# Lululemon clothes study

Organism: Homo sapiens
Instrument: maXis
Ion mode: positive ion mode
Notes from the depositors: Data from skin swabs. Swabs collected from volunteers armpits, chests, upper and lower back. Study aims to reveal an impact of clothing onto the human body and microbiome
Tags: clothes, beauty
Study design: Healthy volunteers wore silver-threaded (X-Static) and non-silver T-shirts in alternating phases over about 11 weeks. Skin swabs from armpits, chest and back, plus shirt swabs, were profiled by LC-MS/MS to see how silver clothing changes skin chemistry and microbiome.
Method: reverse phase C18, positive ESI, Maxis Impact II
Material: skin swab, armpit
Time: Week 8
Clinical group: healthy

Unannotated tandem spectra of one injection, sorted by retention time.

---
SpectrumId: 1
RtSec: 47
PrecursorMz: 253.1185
MZ: [91.0558, 96.0480, 97.0655, 121.0364, 139.0489, 174.0226, 179.0685, 197.0832, 198.9299, 207.0729, 234.9546, 235.1066, 248.0970, 253.1181]
intensity: [0.16, 0.16, 0.17, 0.09, 0.48, 0.18, 0.15, 0.16, 0.20, 0.15, 0.16, 0.13, 0.15, 1.00]

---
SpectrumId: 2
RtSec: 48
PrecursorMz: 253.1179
MZ: [86.0969, 114.0545, 115.0392, 136.0816, 138.0237, 139.0500, 166.0867, 174.0225, 177.0647, 180.0852, 234.9452, 235.1052, 237.1568, 253.1193]
intensity: [0.11, 0.18, 0.14, 0.13, 0.20, 0.28, 0.19, 0.17, 0.15, 0.13, 0.09, 0.15, 0.21, 1.00]

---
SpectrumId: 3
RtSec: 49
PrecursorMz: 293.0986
MZ: [121.1042, 132.0628, 153.0632, 159.0887, 160.0582, 161.0969, 170.0625, 191.1042, 205.0088, 229.0751, 262.8810, 275.0886, 275.1255, 275.2576]
intensity: [0.33, 0.52, 0.22, 0.24, 1.00, 0.23, 0.28, 0.33, 0.31, 0.26, 0.27, 0.27, 0.23, 0.27]

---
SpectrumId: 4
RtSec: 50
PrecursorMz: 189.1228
MZ: [86.1005, 107.9556, 119.0094, 132.1060, 133.1081, 137.1360, 143.1208, 146.0593, 149.0127, 156.0962, 171.0973, 171.9454, 173.0963, 189.1267]
intensity: [0.20, 0.27, 0.17, 0.13, 0.11, 0.17, 0.25, 0.12, 0.15, 0.16, 0.19, 0.16, 0.15, 1.00]

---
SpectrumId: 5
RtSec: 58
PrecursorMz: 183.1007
MZ: [93.0696, 97.9670, 98.8710, 109.1071, 114.9645, 124.0476, 141.9610, 147.9742, 154.0652, 156.1013, 159.9660, 161.0616, 177.9826, 183.1011]
intensity: [0.13, 0.14, 0.11, 0.14, 0.13, 0.12, 0.10, 0.18, 0.15, 0.13, 0.16, 0.13, 0.13, 1.00]

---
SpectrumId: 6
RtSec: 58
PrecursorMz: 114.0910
MZ: [97.0616, 114.0911]
intensity: [0.16, 1.00]

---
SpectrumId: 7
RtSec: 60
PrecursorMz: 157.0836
MZ: [89.9379, 97.9957, 138.9868, 141.0558, 148.8401, 155.0430, 157.0811]
intensity: [0.17, 0.21, 0.18, 0.11, 0.07, 0.20, 1.00]

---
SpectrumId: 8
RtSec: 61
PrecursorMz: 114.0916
MZ: [79.0571, 114.0927]
intensity: [0.26, 1.00]

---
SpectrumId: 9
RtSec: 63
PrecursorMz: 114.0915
MZ: [85.0689, 114.0898]
intensity: [0.20, 1.00]

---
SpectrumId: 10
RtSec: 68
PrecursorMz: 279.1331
MZ: [99.0750, 116.0680, 116.1032, 124.1230, 149.9819, 161.0287, 162.0209, 179.0562, 217.0922, 221.0478, 221.0892, 223.9470, 261.1211, 262.0713]
intensity: [0.74, 1.00, 0.74, 0.77, 0.74, 0.89, 0.89, 0.91, 0.77, 0.80, 0.89, 0.77, 0.89, 0.86]

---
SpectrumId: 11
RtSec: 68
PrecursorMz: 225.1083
MZ: [121.0888, 135.0775, 161.1273, 162.1045, 167.0634, 170.9936, 189.1245, 206.1453, 207.1369, 208.1344, 209.1210, 209.1844, 217.0599, 225.1087]
intensity: [0.29, 0.27, 0.25, 0.35, 0.25, 0.25, 0.29, 0.22, 0.26, 0.27, 0.24, 0.24, 0.26, 1.00]

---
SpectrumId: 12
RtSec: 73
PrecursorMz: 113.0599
MZ: [85.0654, 86.5189, 113.0619]
intensity: [0.46, 0.52, 1.00]

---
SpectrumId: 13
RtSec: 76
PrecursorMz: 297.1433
MZ: [153.0559, 163.0772, 183.1017, 218.0852, 236.0939, 239.0868, 243.0632, 249.0515, 251.0449, 279.1372, 280.1362, 290.1130, 295.0660, 297.1466]
intensity: [0.14, 0.16, 0.14, 0.19, 0.12, 0.18, 0.15, 0.12, 0.22, 0.12, 0.11, 0.12, 0.11, 1.00]

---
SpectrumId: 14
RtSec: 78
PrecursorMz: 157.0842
MZ: [81.0438, 97.0655, 111.0776, 111.9672, 138.9870, 139.0692, 140.0761, 147.0503, 157.0854]
intensity: [0.13, 0.23, 0.22, 0.16, 0.11, 0.16, 0.14, 0.27, 1.00]

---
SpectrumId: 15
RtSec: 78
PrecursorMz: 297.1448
MZ: [105.0334, 154.0455, 167.0686, 182.9804, 183.0989, 184.1028, 191.0851, 194.0837, 201.1240, 209.1010, 235.0944, 239.1576, 261.9844, 297.1427]
intensity: [0.24, 0.24, 0.22, 0.24, 1.00, 0.24, 0.20, 0.27, 0.22, 0.24, 0.22, 0.19, 0.29, 0.75]

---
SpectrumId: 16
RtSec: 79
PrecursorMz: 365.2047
MZ: [171.0666, 183.1055, 188.0712, 203.0831, 205.0403, 205.0967, 206.0996, 207.0585, 207.1030, 235.0546, 251.0938, 265.1301, 349.1456, 363.0945]
intensity: [0.15, 0.23, 1.00, 0.17, 0.13, 0.89, 0.28, 0.19, 0.13, 0.15, 0.16, 0.17, 0.15, 0.14]

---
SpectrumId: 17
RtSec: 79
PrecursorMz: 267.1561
MZ: [105.0232, 108.0882, 124.0299, 135.0776, 141.0962, 153.0806, 170.0471, 189.0726, 221.0834, 222.1922, 249.0672, 249.1112, 251.1016, 267.1566]
intensity: [0.05, 0.23, 0.05, 0.18, 0.22, 0.26, 0.24, 0.22, 0.24, 0.10, 0.19, 0.24, 0.19, 1.00]

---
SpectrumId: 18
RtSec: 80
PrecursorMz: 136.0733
MZ: [87.0401, 136.0749]
intensity: [0.12, 1.00]

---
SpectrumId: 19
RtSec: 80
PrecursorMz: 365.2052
MZ: [122.0287, 146.0571, 170.0654, 174.0805, 183.0919, 188.0701, 189.0725, 205.0969, 205.1248, 206.1016, 250.1654, 262.9879, 310.9170, 363.2385]
intensity: [0.16, 0.15, 0.26, 0.16, 0.27, 0.97, 0.34, 1.00, 0.15, 0.48, 0.18, 0.15, 0.18, 0.16]

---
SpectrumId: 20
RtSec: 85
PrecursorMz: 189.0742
MZ: [144.0840, 144.0908, 146.0593, 147.0719, 152.9524, 154.9464, 170.0496, 189.0727]
intensity: [0.28, 0.42, 0.30, 0.30, 0.35, 0.43, 0.45, 1.00]

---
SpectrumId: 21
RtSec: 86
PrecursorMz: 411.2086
MZ: [128.1106, 183.1000, 183.1340, 184.1039, 230.1164, 239.0930, 251.0702, 251.0966, 253.0019, 271.0800, 306.0899, 314.1488, 316.9009, 363.1857]
intensity: [0.22, 1.00, 0.28, 0.18, 0.16, 0.22, 0.21, 0.26, 0.16, 0.20, 0.22, 0.18, 0.16, 0.17]

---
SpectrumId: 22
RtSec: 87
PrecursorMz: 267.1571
MZ: [114.0886, 123.0405, 126.0966, 136.0724, 151.1158, 221.0657, 229.1055, 243.0694, 249.0979, 249.1409, 249.1804, 251.0954, 251.1648, 267.1556]
intensity: [0.15, 0.21, 0.18, 0.21, 0.09, 0.29, 0.21, 0.29, 0.63, 0.36, 0.17, 0.23, 0.27, 1.00]

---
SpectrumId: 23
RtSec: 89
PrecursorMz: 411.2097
MZ: [85.0928, 95.0493, 111.0775, 143.1045, 183.0966, 184.1071, 225.1049, 229.1188, 255.0744, 265.9608, 273.1143, 289.1842, 297.1669, 351.2095]
intensity: [0.46, 0.26, 0.30, 0.31, 1.00, 0.29, 0.23, 0.27, 0.25, 0.28, 0.27, 0.30, 0.25, 0.24]

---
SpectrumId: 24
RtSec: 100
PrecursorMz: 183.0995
MZ: [97.0635, 128.1059, 131.9733, 138.1219, 141.9615, 159.9709, 161.9676, 164.0041, 164.9491, 165.1077, 166.1046, 167.0748, 177.9706, 183.0977]
intensity: [0.13, 0.24, 0.13, 0.12, 0.19, 0.28, 0.15, 0.12, 0.12, 0.15, 0.12, 0.16, 0.17, 1.00]

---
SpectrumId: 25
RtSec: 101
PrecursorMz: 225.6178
MZ: [76.0148, 76.0401, 89.8643, 114.0907, 120.0829, 123.0802, 144.0255, 161.0969, 161.9828, 162.0215, 174.1012, 179.0412, 213.1137, 214.1037]
intensity: [0.56, 0.79, 0.52, 0.62, 0.50, 0.60, 0.79, 0.69, 0.60, 1.00, 0.69, 0.62, 0.92, 0.52]

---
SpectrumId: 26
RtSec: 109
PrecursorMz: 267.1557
MZ: [111.0816, 113.9651, 123.0448, 126.0115, 131.0847, 183.1391, 187.1141, 189.1326, 209.0690, 231.1383, 247.0470, 249.1486, 250.1000, 267.1538]
intensity: [0.18, 0.13, 0.15, 0.20, 0.13, 0.12, 0.27, 0.33, 0.21, 0.16, 0.09, 0.15, 0.20, 1.00]

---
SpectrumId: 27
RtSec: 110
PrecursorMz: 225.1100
MZ: [127.1093, 139.0902, 151.0422, 151.1107, 181.1208, 182.9533, 196.0862, 206.0452, 207.1405, 209.1558, 210.1504, 213.0879, 215.0927, 225.1111]
intensity: [0.17, 0.12, 0.12, 0.13, 0.15, 0.18, 0.13, 0.14, 0.25, 0.20, 0.17, 0.25, 0.13, 1.00]

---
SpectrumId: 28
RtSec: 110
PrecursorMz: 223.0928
MZ: [110.0702, 139.0878, 141.9584, 159.9766, 177.9907, 181.0431, 182.0816, 183.9864, 187.0134, 207.1501]
intensity: [0.64, 0.78, 0.53, 0.83, 0.47, 0.47, 1.00, 0.58, 0.53, 0.72]

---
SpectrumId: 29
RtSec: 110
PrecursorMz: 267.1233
MZ: [95.0920, 127.0779, 166.0815, 171.1055, 189.1272, 191.1098, 227.0031, 232.7914, 233.0802, 249.1456, 249.2116, 253.0713, 267.1227]
intensity: [0.30, 0.24, 0.15, 0.19, 0.22, 0.18, 0.19, 0.08, 0.24, 0.25, 0.18, 0.09, 1.00]

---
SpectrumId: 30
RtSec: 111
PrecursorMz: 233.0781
MZ: [138.0938, 153.0853, 155.0678, 173.0858, 179.0710, 196.0527, 197.1165, 198.1160, 199.1320, 210.0435, 214.1474, 217.1083, 217.1416, 233.0786]
intensity: [0.41, 0.26, 0.19, 0.22, 0.21, 0.36, 0.19, 0.28, 0.22, 0.19, 0.21, 0.33, 0.27, 1.00]

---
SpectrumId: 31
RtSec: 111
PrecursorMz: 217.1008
MZ: [111.0817, 116.0238, 130.0517, 144.0807, 145.0837, 154.0824, 155.0604, 159.0309, 174.9721, 183.1009, 199.0055, 199.1320, 205.0544, 217.1031]
intensity: [0.20, 0.33, 0.24, 0.91, 0.19, 0.21, 0.26, 0.22, 0.22, 1.00, 0.21, 0.20, 0.26, 0.77]

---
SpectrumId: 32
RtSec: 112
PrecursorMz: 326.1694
MZ: [129.0996, 134.0403, 139.0502, 167.0350, 181.0592, 183.0961, 192.0331, 207.1443, 211.0723, 211.1475, 213.1111, 214.1240, 263.1361, 326.1736]
intensity: [0.22, 0.35, 0.23, 0.20, 0.22, 0.25, 0.22, 0.21, 0.26, 0.22, 0.20, 0.25, 0.21, 1.00]

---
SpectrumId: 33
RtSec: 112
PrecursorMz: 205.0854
MZ: [147.0438, 160.9908, 176.1648, 194.0363]
intensity: [0.69, 1.00, 0.17, 0.78]

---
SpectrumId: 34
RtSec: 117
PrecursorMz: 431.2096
MZ: [111.0802, 129.0677, 130.0500, 201.0553, 233.0784, 257.1127, 257.1508, 258.1525, 268.0999, 275.1608, 294.1301, 310.1097, 329.1165, 373.1079]
intensity: [0.39, 0.20, 0.26, 0.34, 0.17, 0.15, 1.00, 0.22, 0.23, 0.72, 0.19, 0.15, 0.27, 0.22]

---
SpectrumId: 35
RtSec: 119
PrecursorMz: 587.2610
MZ: [173.0048, 201.0569, 206.0368, 268.0946, 298.1448, 304.1001, 312.1923, 313.1142, 314.1193, 315.1262, 329.1104, 371.1303, 450.6843, 587.2595]
intensity: [0.32, 0.53, 0.31, 0.54, 0.41, 0.33, 0.31, 0.96, 0.61, 0.34, 0.35, 0.32, 0.32, 1.00]

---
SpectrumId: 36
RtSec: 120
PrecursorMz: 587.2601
MZ: [140.0405, 183.0531, 244.0676, 249.0667, 258.0757, 275.1554, 279.0800, 292.0846, 297.1410, 311.1569, 382.1091, 423.1835, 443.6927, 587.2588]
intensity: [0.29, 0.28, 0.29, 0.33, 0.35, 0.40, 0.28, 0.28, 0.35, 0.65, 0.34, 0.30, 0.40, 1.00]

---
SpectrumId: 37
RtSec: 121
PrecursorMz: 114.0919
MZ: [110.1433, 114.0916]
intensity: [0.10, 1.00]

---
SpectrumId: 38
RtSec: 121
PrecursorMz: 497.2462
MZ: [123.0558, 197.0858, 241.0428, 247.0533, 253.1441, 267.0627, 271.0512, 275.1608, 295.1717, 296.1305, 296.2230, 297.0530, 297.1414, 299.1460]
intensity: [0.29, 0.21, 0.18, 0.16, 0.17, 0.17, 0.15, 0.29, 0.16, 0.16, 0.17, 0.16, 1.00, 0.50]

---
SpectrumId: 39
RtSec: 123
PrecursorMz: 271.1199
MZ: [104.0967, 141.0560, 163.1103, 185.0552, 187.0490, 189.1247, 200.0607, 211.0957, 228.1132, 229.0965, 235.1372, 241.0338, 255.1573, 271.1191]
intensity: [0.19, 0.17, 0.15, 0.14, 0.16, 0.13, 0.19, 0.16, 0.23, 0.16, 0.18, 0.16, 0.20, 1.00]

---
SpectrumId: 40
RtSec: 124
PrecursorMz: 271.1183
MZ: [110.9727, 116.0883, 144.0997, 147.0817, 174.1041, 184.0596, 206.9669, 207.0157, 237.1509, 238.0780, 253.1076, 254.1704, 254.9093, 271.1180]
intensity: [0.18, 0.19, 0.19, 0.21, 0.34, 0.20, 0.24, 0.25, 0.19, 0.29, 0.28, 0.21, 0.24, 1.00]

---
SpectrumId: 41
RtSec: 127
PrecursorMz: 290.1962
MZ: [85.0317, 87.0791, 123.0412, 139.0400, 145.0493, 179.0658, 204.1215, 225.1647, 246.9753, 249.0672, 271.0515, 272.1608, 283.0770, 290.1971]
intensity: [0.15, 0.10, 0.10, 0.22, 0.17, 0.10, 0.09, 0.11, 0.09, 0.11, 0.10, 0.12, 0.12, 1.00]

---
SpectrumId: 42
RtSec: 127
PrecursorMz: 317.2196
MZ: [98.9760, 113.0741, 127.0857, 140.0408, 149.0566, 159.0768, 173.1514, 180.1013, 188.0689, 236.1734, 257.0694, 259.0465, 299.2086, 317.2186]
intensity: [0.11, 0.11, 0.13, 0.12, 0.12, 0.12, 0.19, 0.12, 0.13, 0.13, 0.12, 0.11, 0.12, 1.00]

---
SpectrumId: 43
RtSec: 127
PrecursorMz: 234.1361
MZ: [91.0519, 125.0967, 179.0525, 180.0318, 195.1004, 198.0433, 199.1012, 199.1378, 207.0442, 211.0782, 213.1520, 216.1366, 216.1632, 217.1036]
intensity: [0.52, 0.50, 0.58, 0.60, 0.48, 0.52, 0.44, 0.46, 0.50, 0.72, 0.52, 0.64, 1.00, 0.58]

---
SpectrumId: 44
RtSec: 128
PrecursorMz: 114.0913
MZ: [105.6425, 114.0902]
intensity: [0.13, 1.00]

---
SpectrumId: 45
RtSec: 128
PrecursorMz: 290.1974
MZ: [109.0614, 123.0427, 144.1020, 163.0593, 177.0621, 179.0711, 192.0939, 222.1625, 235.9959, 243.0196, 248.1502, 260.0795, 275.0364, 290.1942]
intensity: [0.26, 0.24, 0.23, 0.39, 0.24, 0.24, 0.36, 0.26, 0.22, 0.21, 0.21, 0.22, 0.22, 1.00]

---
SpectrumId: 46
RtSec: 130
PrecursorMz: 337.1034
MZ: [113.0890, 159.0788, 175.0803, 185.0769, 194.0616, 217.0249, 221.0154, 225.9933, 251.1017, 276.0846, 301.1140, 318.1359, 321.1159, 324.1887]
intensity: [0.89, 0.75, 0.64, 0.78, 0.67, 1.00, 0.75, 0.78, 0.69, 0.72, 0.69, 0.92, 0.69, 0.89]

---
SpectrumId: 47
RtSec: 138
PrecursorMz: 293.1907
MZ: [102.0887, 113.0720, 123.1165, 144.0638, 154.1296, 193.1410, 202.0760, 202.1078, 208.1375, 228.1329, 255.0396, 270.0983, 274.0842, 293.1897]
intensity: [0.34, 0.17, 0.56, 0.21, 0.17, 0.20, 0.21, 0.76, 0.18, 0.37, 0.20, 0.20, 0.19, 1.00]

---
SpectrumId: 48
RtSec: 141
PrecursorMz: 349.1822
MZ: [110.0701, 176.0947, 183.0608, 210.0346, 210.1501, 236.0934, 242.1135, 257.1487, 261.1432, 269.1069, 302.1716, 313.1675, 333.1232, 349.1855]
intensity: [0.22, 0.18, 0.16, 0.16, 0.18, 0.21, 0.14, 0.16, 0.19, 0.15, 0.15, 0.15, 0.18, 1.00]

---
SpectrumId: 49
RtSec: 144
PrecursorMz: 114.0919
MZ: [79.0183, 114.0917]
intensity: [0.10, 1.00]

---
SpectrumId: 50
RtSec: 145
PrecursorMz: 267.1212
MZ: [104.0745, 121.0978, 148.1125, 163.0621, 207.1448, 209.0869, 211.0062, 211.0669, 221.1252, 223.0890, 250.1152, 251.2282, 254.9794, 267.1242]
intensity: [0.22, 0.26, 0.22, 0.32, 0.22, 0.22, 0.24, 0.21, 0.22, 0.20, 0.22, 0.22, 0.26, 1.00]

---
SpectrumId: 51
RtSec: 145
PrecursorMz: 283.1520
MZ: [115.0415, 125.0947, 206.0284, 206.0885, 207.1333, 208.1348, 217.0750, 247.0851, 249.1171, 249.1460, 265.1538, 277.0552, 281.1471, 283.1487]
intensity: [0.24, 0.22, 0.25, 0.23, 0.23, 0.29, 0.27, 0.24, 0.24, 0.25, 0.24, 0.33, 0.40, 1.00]

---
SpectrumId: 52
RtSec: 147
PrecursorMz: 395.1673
MZ: [123.0800, 125.0977, 139.0524, 193.0829, 209.0786, 209.1235, 217.0918, 218.0877, 219.1004, 252.1561, 331.7288, 359.1575, 360.1511, 393.2079]
intensity: [0.09, 0.08, 0.11, 0.09, 0.14, 0.10, 0.09, 0.21, 0.08, 0.11, 0.11, 0.08, 0.08, 1.00]

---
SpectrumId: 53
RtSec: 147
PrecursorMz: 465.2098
MZ: [120.0674, 163.0412, 163.1124, 166.0889, 184.0726, 193.0818, 239.0615, 239.1231, 279.1181, 280.1204, 283.1501, 287.1461, 307.1072, 342.1319]
intensity: [0.16, 0.21, 0.15, 0.16, 0.18, 0.21, 0.17, 0.16, 1.00, 0.18, 0.16, 0.20, 0.18, 0.16]

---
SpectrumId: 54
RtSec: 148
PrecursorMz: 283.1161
MZ: [93.0674, 139.0451, 161.0939, 171.0790, 190.0891, 217.1178, 247.1371, 258.0816, 265.1161, 265.1401, 265.2685, 266.1461, 267.1519, 283.1147]
intensity: [0.11, 0.12, 0.11, 0.14, 0.12, 0.10, 0.15, 0.11, 0.11, 0.22, 0.15, 0.11, 0.15, 1.00]

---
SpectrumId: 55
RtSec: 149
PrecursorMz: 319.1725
MZ: [119.0918, 153.0949, 155.0725, 193.1355, 202.1103, 211.0632, 222.0641, 236.0933, 259.1228, 283.1501, 299.1776, 302.2061, 303.1205, 319.1720]
intensity: [0.15, 0.16, 0.15, 0.14, 0.14, 0.16, 0.16, 0.14, 0.17, 0.21, 0.14, 0.14, 0.16, 1.00]

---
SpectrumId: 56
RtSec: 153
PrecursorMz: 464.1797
MZ: [109.0238, 121.1063, 165.0897, 180.0904, 205.0914, 217.1448, 243.0101, 247.1328, 265.1424, 266.1419, 291.1092, 342.6593, 449.1774, 464.1791]
intensity: [0.29, 0.27, 0.30, 0.30, 0.29, 0.33, 0.31, 0.42, 1.00, 0.47, 0.42, 0.37, 0.31, 0.28]

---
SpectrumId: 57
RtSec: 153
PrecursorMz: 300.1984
MZ: [102.0918, 107.0841, 123.1150, 128.1022, 145.0500, 181.0483, 183.1040, 193.1359, 202.1065, 203.1112, 216.1256, 217.1224, 281.1445, 300.1961]
intensity: [0.53, 0.27, 0.75, 0.46, 0.38, 0.29, 0.38, 0.77, 1.00, 0.51, 0.82, 0.33, 0.28, 0.92]

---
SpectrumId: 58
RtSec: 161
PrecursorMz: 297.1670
MZ: [99.0492, 131.0824, 143.1043, 167.0761, 179.0442, 191.1096, 198.0542, 203.1140, 230.1099, 239.1049, 255.1282, 262.1097, 295.1613, 297.1691]
intensity: [0.24, 0.23, 0.22, 0.29, 0.23, 0.26, 0.22, 0.26, 0.30, 0.23, 0.26, 0.26, 0.22, 1.00]

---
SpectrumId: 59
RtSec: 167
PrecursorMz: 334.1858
MZ: [98.9619, 113.0633, 121.1106, 123.0447, 139.0454, 151.0983, 156.1184, 157.0841, 176.1302, 211.1039, 221.0741, 263.1423, 316.6592, 334.1843]
intensity: [0.16, 0.15, 0.15, 0.15, 0.15, 0.15, 0.16, 0.17, 0.15, 0.19, 0.17, 0.16, 0.15, 1.00]

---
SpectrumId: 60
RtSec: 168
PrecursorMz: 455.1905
MZ: [142.0959, 143.1471, 181.0626, 210.1674, 211.1039, 227.0964, 239.0896, 240.0926, 252.1226, 313.1077, 325.1747, 367.0205, 367.1922, 453.2233]
intensity: [0.08, 0.07, 0.08, 0.08, 0.09, 0.07, 1.00, 0.27, 0.07, 0.08, 0.08, 0.07, 0.08, 0.12]
